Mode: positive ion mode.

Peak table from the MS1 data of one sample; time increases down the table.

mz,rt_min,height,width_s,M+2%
163.987,10.05,6.1e0,4,-
213.897,10.05,5.3e0,6,-
130.967,10.05,4.6e1,33,-
101.508,10.05,5.1e0,4,-
115.964,10.06,2.3e1,5,-
156.967,10.06,1.2e1,5,-
110.517,10.07,6.1e0,13,-
153.980,10.08,9.1e0,7,-
143.040,10.08,5.6e0,5,-
130.007,10.09,1.7e1,6,-
171.996,10.09,1.5e1,4,-
446.249,10.09,1.5e1,6,-
113.015,10.09,1.1e1,10,-
102.012,10.10,9.1e0,7,-
114.967,10.10,6.2e0,5,-
167.983,10.10,5.1e0,8,-
149.950,10.10,5.1e0,4,-
139.988,10.11,3.2e1,11,-
243.883,10.11,5.7e0,6,-
111.520,10.12,2.1e1,15,-
100.009,10.12,8.8e0,7,-
112.959,10.13,1.3e1,6,-
186.961,10.14,4.3e1,4,-
159.967,10.14,1.4e1,5,-
112.519,10.15,1.4e1,6,-
179.994,10.15,6.1e0,6,-
184.988,10.16,1.8e1,6,-
171.990,10.16,1.4e1,9,-
346.300,10.16,3.2e1,4,-
135.117,10.16,9.1e0,6,-
115.965,10.18,2.5e1,17,-
184.982,10.19,2.1e1,6,-
124.964,10.19,5.1e0,6,-
100.507,10.20,2.4e1,6,-
143.960,10.20,1.8e1,5,-
178.995,10.20,7.1e0,2,-
102.008,10.20,5.1e0,7,-
101.067,10.21,4.5e0,4,-
159.968,10.22,1.0e1,4,-
112.516,10.24,1.3e1,5,-
140.992,10.24,8.2e0,3,-
149.947,10.24,6.1e0,4,-
143.965,10.25,2.1e1,4,-
241.882,10.25,1.9e1,8,-
135.113,10.26,1.0e1,6,-
102.013,10.27,1.0e1,11,-
346.289,10.27,4.1e1,6,-
128.954,10.27,3.8e1,8,-
346.294,10.28,4.7e1,6,-
360.311,10.28,3.5e1,3,-
404.336,10.28,1.0e1,5,-
156.966,10.28,9.4e0,5,-
135.120,10.29,1.3e1,5,-
111.984,10.30,2.0e1,8,-
262.221,10.30,1.1e1,6,-
335.259,10.31,4.3e1,4,-
368.141,10.31,3.0e1,6,-
569.252,10.31,2.1e1,5,-
571.228,10.31,2.0e1,3,-
615.290,10.31,1.2e1,3,-
140.996,10.31,1.2e1,5,-
112.962,10.31,9.1e0,7,-
130.970,10.32,3.7e1,5,-
366.145,10.32,3.3e1,3,-
700.351,10.32,2.6e1,6,-
515.312,10.32,1.7e1,4,-
661.378,10.32,8.1e0,6,-
184.985,10.32,1.7e1,6,-
243.210,10.32,1.2e1,2,-
110.524,10.32,5.1e0,5,-
154.997,10.33,1.7e1,4,-
145.929,10.33,1.1e1,4,-
141.961,10.34,4.9e1,22,-
125.977,10.34,6.1e0,3,-
143.962,10.35,2.1e1,9,-
144.973,10.35,5.1e0,4,-
102.030,10.35,5.1e0,5,-
243.885,10.37,8.1e0,6,-
390.324,10.38,1.5e1,4,-
101.066,10.38,1.0e1,4,-
199.993,10.38,5.4e0,4,-
153.982,10.39,9.1e0,4,-
339.285,10.39,5.1e0,4,-
158.002,10.40,3.1e1,13,-
100.007,10.41,7.9e0,11,-
124.959,10.42,6.1e0,4,-
115.968,10.43,2.8e1,12,-
204.966,10.43,6.1e0,4,-
169.980,10.44,1.3e1,6,-
143.041,10.44,7.1e0,4,-
100.012,10.45,6.1e0,5,-
137.964,10.45,4.1e0,4,-
128.953,10.47,3.8e1,6,-
139.988,10.48,3.0e1,29,-
112.514,10.48,1.9e1,5,-
130.007,10.49,1.8e1,9,-
113.015,10.49,1.2e1,7,-
138.987,10.49,5.1e0,4,-
114.972,10.49,7.1e0,6,-
141.958,10.50,4.2e1,10,-
117.964,10.50,1.3e1,4,-
137.961,10.50,6.5e0,3,-
169.970,10.51,1.2e1,6,-
165.983,10.51,1.0e1,5,-
101.006,10.52,5.1e0,7,-
114.967,10.54,1.0e1,6,-
143.959,10.54,2.2e1,8,-
130.012,10.54,1.3e1,4,-
659.356,10.57,2.4e1,3,-
715.331,10.57,1.0e1,6,-
100.010,10.57,6.1e0,5,-
705.328,10.58,3.6e1,5,-
367.648,10.58,2.3e1,3,-
366.148,10.58,1.9e1,5,-
701.342,10.59,3.8e1,3,-
128.953,10.59,3.8e1,8,-
336.256,10.59,1.5e1,5,-
262.232,10.59,1.2e1,5,-
734.300,10.59,9.1e0,4,-
269.167,10.59,7.6e0,3,-
117.968,10.60,1.2e1,3,-
258.896,10.61,8.1e0,6,-
130.969,10.62,3.4e1,9,-
577.259,10.63,1.3e1,4,-
596.297,10.65,8.1e0,3,-
182.193,10.67,6.1e0,7,-
115.964,10.69,2.2e1,10,-
113.015,10.70,1.5e1,11,-
147.972,10.70,6.1e0,4,-
186.959,10.71,4.9e1,6,-
130.966,10.71,3.5e1,5,-
112.964,10.71,8.8e0,5,-
241.884,10.71,1.9e1,9,-
156.970,10.71,1.1e1,3,-
125.968,10.72,6.1e0,3,-
492.259,10.73,2.3e1,4,-
617.250,10.73,1.4e1,5,-
540.312,10.73,1.1e1,6,-
110.522,10.73,8.0e0,8,-
574.246,10.74,6.1e0,5,-
775.426,10.75,8.1e0,5,-
143.041,10.75,4.6e0,7,-
159.968,10.76,1.9e1,7,-
111.983,10.76,1.9e1,17,-
149.026,10.76,5.1e0,3,-
112.514,10.76,1.7e1,6,-
100.509,10.77,3.4e1,30,-
115.967,10.77,2.4e1,12,-
143.959,10.77,2.2e1,11,-
101.068,10.78,1.1e1,10,-
130.965,10.79,4.3e1,4,-
139.988,10.81,3.7e1,6,-
111.520,10.81,2.6e1,30,-
126.960,10.82,8.3e0,3,-
113.017,10.82,1.7e1,6,-
186.963,10.83,4.2e1,8,-
128.952,10.86,3.5e1,13,-
142.992,10.86,9.1e0,3,-
117.960,10.87,1.6e1,7,-
140.999,10.87,1.6e1,5,-
241.885,10.87,1.5e1,3,-
102.130,10.87,5.1e0,7,-
138.976,10.88,6.1e0,4,-
112.957,10.89,1.0e1,4,-
114.969,10.90,7.2e0,3,-
111.524,10.91,1.9e1,5,-
141.960,10.92,4.8e1,6,-
112.519,10.92,1.8e1,14,-
101.012,10.92,7.1e0,4,-
128.954,10.93,4.1e1,12,-
139.990,10.93,3.9e1,14,-
184.986,10.93,2.2e1,5,-
110.019,10.94,3.7e1,59,-
169.977,10.94,9.1e0,3,-
113.012,10.95,1.6e1,13,-
140.997,10.95,1.3e1,4,-
258.884,10.96,1.0e1,2,-
831.368,10.96,6.1e0,7,-
331.133,10.97,2.2e1,4,-
165.983,10.97,1.0e1,4,-
159.961,10.97,8.1e0,4,-
184.990,10.98,2.5e1,5,-
130.005,10.98,1.1e1,4,-
102.013,10.98,9.1e0,7,-
303.892,10.98,5.1e0,5,-
595.277,10.99,1.4e1,4,-
617.277,11.00,5.1e0,4,-
101.073,11.01,7.1e0,4,-
775.429,11.04,1.5e1,5,-
143.049,11.04,5.1e0,5,-
130.969,11.05,3.0e1,15,-
182.974,11.05,2.0e1,4,-
130.010,11.05,1.2e1,10,-
184.986,11.06,2.2e1,4,-
142.989,11.06,9.1e0,4,-
112.962,11.07,1.1e1,6,-
140.957,11.08,1.1e1,3,-
117.962,11.08,8.1e0,4,-
172.984,11.08,5.1e0,5,-
115.967,11.09,2.3e1,19,-
